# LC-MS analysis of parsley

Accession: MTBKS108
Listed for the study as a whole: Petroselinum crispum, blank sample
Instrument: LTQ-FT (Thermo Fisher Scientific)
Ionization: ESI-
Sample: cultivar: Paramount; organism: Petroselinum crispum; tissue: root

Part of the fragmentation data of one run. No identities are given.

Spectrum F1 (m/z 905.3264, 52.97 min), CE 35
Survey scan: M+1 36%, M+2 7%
+++ (> 40 %) at m/z 632.2641, 776.3771, 887.4167.
++ (10–40 %) at m/z 600.2333, 308.0375, 875.2127, 873.1970, 272.0709, 886.3915, 775.6280.

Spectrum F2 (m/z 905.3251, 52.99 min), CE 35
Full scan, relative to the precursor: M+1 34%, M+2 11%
+++ (> 40 %) at m/z 632.1983, 776.3754, 887.2554.
++ (10–40 %) at m/z 308.1381, 873.4240, 861.3504, 600.3195, 272.1263.
+ (≤ 10 %) at m/z 596.2527, 758.3486.

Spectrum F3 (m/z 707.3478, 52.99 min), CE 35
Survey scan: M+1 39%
+++ (> 40 %) at m/z 531.3618, 689.3882.
++ (10–40 %) at m/z 495.3893, 457.3929.
+ (≤ 10 %) at m/z 633.4236, 671.5001, 663.3541, 653.3429, 513.5825, 645.4264.

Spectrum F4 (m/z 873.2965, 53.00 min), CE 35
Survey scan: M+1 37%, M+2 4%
+++ (> 40 %) at m/z 600.2325, 855.3248, 744.2972, 564.2457.
++ (10–40 %) at m/z 272.1708, 829.3446, 601.3284, 856.4013, 745.3126, 308.2611.

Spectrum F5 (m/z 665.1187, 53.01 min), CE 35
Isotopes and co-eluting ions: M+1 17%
+++ (> 40 %) at m/z 621.1483.
++ (10–40 %) at m/z 579.2581.
+ (≤ 10 %) at m/z 417.1704, 647.0910.

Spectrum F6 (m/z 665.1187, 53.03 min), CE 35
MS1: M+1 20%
+++ (> 40 %) at m/z 621.1440.
++ (10–40 %) at m/z 579.2922.
+ (≤ 10 %) at m/z 417.2831, 647.0751, 539.1023, 461.1188.

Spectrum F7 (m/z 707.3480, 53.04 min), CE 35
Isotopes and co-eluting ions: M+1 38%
+++ (> 40 %) at m/z 531.3814, 689.4316.
++ (10–40 %) at m/z 495.4551, 457.3832.
+ (≤ 10 %) at m/z 633.4379, 671.4072, 621.3510, 513.3842, 663.2532, 645.4560.

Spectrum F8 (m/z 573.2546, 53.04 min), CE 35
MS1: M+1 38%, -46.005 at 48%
+++ (> 40 %) at m/z 529.5221, 423.1832, 555.0662.
++ (10–40 %) at m/z 311.2012, 173.0678, 397.3695, 513.3195, 449.4531, 527.2381, 349.3260.

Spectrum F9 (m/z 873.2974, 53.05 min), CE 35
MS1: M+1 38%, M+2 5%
+++ (> 40 %) at m/z 600.2228, 744.3005, 855.2939, 564.2778.
++ (10–40 %) at m/z 601.2205, 308.1111, 829.3085, 856.3195, 566.3533, 745.2126.

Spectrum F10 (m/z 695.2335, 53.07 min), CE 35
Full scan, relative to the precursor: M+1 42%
+++ (> 40 %) at m/z 337.1548.
+ (≤ 10 %) at m/z 327.1503, 339.2713, 309.1471, 324.2220, 676.5060, 635.2426, 217.0154, 325.2712, 312.1918.

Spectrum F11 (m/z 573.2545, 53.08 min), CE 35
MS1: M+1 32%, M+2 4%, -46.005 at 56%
+++ (> 40 %) at m/z 527.2661, 529.3336, 555.4208.
++ (10–40 %) at m/z 547.2663, 486.9983, 498.2797, 554.6778, 453.5315, 499.6728, 477.3499.

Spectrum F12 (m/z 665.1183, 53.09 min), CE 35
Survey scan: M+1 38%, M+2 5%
+++ (> 40 %) at m/z 621.1710.
++ (10–40 %) at m/z 579.2039.
+ (≤ 10 %) at m/z 417.1678, 647.3306, 461.0576.

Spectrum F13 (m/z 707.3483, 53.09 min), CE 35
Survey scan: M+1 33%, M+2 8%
+++ (> 40 %) at m/z 531.3712, 689.4872.
++ (10–40 %) at m/z 495.4065, 457.3707, 633.5023, 671.4573.
+ (≤ 10 %) at m/z 663.2907, 688.8614, 621.2713, 513.5538.

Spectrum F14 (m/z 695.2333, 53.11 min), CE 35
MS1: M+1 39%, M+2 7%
+++ (> 40 %) at m/z 337.2449.
+ (≤ 10 %) at m/z 327.2719, 339.2629, 309.2158, 324.2018, 676.3572, 647.4593, 313.2680, 217.0415, 367.2085.

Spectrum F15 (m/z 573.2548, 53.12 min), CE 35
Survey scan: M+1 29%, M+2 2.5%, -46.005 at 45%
+++ (> 40 %) at m/z 529.2269, 311.1294.
++ (10–40 %) at m/z 542.3007, 555.2288, 537.2567, 487.1916, 411.3773, 349.1779, 527.2943, 553.0096.

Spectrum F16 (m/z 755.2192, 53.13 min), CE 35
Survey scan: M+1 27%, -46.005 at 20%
+++ (> 40 %) at m/z 711.2967, 695.6685.
++ (10–40 %) at m/z 711.9505, 700.6802, 545.5038, 732.5872, 717.6931, 679.1232, 631.5101, 719.3160.

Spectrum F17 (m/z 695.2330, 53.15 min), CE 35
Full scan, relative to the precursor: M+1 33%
+++ (> 40 %) at m/z 337.1617.
+ (≤ 10 %) at m/z 339.2691, 327.1794, 309.1804, 324.2462, 677.3585, 217.0678, 647.3082, 665.3325, 325.2031.

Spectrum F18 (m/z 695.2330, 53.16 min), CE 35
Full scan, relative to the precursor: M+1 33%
+++ (> 40 %) at m/z 337.1449.
++ (10–40 %) at m/z 338.1145.
+ (≤ 10 %) at m/z 339.1334, 327.2462, 309.2371, 678.3651, 325.2207, 324.2371, 217.0916, 277.0607.

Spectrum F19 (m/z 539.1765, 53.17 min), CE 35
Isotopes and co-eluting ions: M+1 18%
+++ (> 40 %) at m/z 203.0259, 497.2159.
++ (10–40 %) at m/z 245.1212.
+ (≤ 10 %) at m/z 479.3221, 495.2002, 285.1016, 159.8811, 217.1030, 172.9420, 187.0234.

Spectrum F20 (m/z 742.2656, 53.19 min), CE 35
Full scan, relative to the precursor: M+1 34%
+++ (> 40 %) at m/z 624.2753, 470.1702, 308.1660.
++ (10–40 %) at m/z 606.2575, 724.3235, 642.2057, 290.1582, 588.1819, 426.1886.
+ (≤ 10 %) at m/z 315.2677.

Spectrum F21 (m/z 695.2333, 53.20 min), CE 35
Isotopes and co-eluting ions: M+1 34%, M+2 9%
+++ (> 40 %) at m/z 337.1891.
++ (10–40 %) at m/z 338.1569.
+ (≤ 10 %) at m/z 339.1721, 327.2311, 309.2302, 678.3061, 217.0379, 679.2829, 550.3711, 325.1448.

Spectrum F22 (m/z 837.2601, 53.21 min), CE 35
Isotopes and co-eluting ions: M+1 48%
+++ (> 40 %) at m/z 525.2641, 807.1969, 311.1068.
++ (10–40 %) at m/z 463.1658, 639.3138, 511.3049, 687.1537.
+ (≤ 10 %) at m/z 495.3281, 669.2722, 625.1944.

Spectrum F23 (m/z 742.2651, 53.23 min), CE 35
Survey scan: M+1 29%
+++ (> 40 %) at m/z 624.3912, 308.1572, 470.1006.
++ (10–40 %) at m/z 606.1891, 426.1533, 642.3222, 724.3615, 588.2613, 290.0408, 623.7662.

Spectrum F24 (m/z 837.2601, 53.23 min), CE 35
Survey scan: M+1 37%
+++ (> 40 %) at m/z 525.2594, 807.2653, 311.1800.
++ (10–40 %) at m/z 463.2831, 511.3137, 639.3417, 687.3082, 669.2222.
+ (≤ 10 %) at m/z 495.2776, 655.3643.

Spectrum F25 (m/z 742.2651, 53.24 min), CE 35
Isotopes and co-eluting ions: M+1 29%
+++ (> 40 %) at m/z 625.3826, 308.2349, 471.1559.
++ (10–40 %) at m/z 470.1553, 624.4944, 725.2391, 607.2789, 309.2044, 643.2944, 589.3210.

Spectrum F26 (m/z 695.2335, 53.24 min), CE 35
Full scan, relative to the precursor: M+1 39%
+++ (> 40 %) at m/z 337.1408.
++ (10–40 %) at m/z 338.1160.
+ (≤ 10 %) at m/z 678.3941, 339.1897, 327.2217, 679.3516, 309.1247, 677.5250, 550.0635, 324.2058.

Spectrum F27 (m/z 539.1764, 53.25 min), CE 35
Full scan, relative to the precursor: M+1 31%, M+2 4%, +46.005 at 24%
+++ (> 40 %) at m/z 203.0290.
++ (10–40 %) at m/z 497.1978, 285.0730, 495.2170, 479.2822.
+ (≤ 10 %) at m/z 245.1062, 160.0240, 187.0927, 217.1771, 453.2292.

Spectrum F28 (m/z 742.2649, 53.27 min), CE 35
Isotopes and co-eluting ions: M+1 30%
+++ (> 40 %) at m/z 624.2969, 470.1528, 308.1519.
++ (10–40 %) at m/z 606.2271, 724.2523, 642.3680, 290.1368, 488.2841, 562.1712.
+ (≤ 10 %) at m/z 588.1879.

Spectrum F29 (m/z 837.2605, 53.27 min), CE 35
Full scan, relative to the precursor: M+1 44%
+++ (> 40 %) at m/z 525.2523, 807.2944, 311.0906.
++ (10–40 %) at m/z 463.2107, 687.3013, 511.3983, 639.2366.
+ (≤ 10 %) at m/z 669.3716, 495.2211, 625.3000.

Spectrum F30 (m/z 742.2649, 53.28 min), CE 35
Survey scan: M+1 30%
+++ (> 40 %) at m/z 625.2803, 308.1108, 545.2978, 470.2750, 471.2550.
++ (10–40 %) at m/z 309.2277, 624.3669, 699.2398, 725.2345, 607.3054.
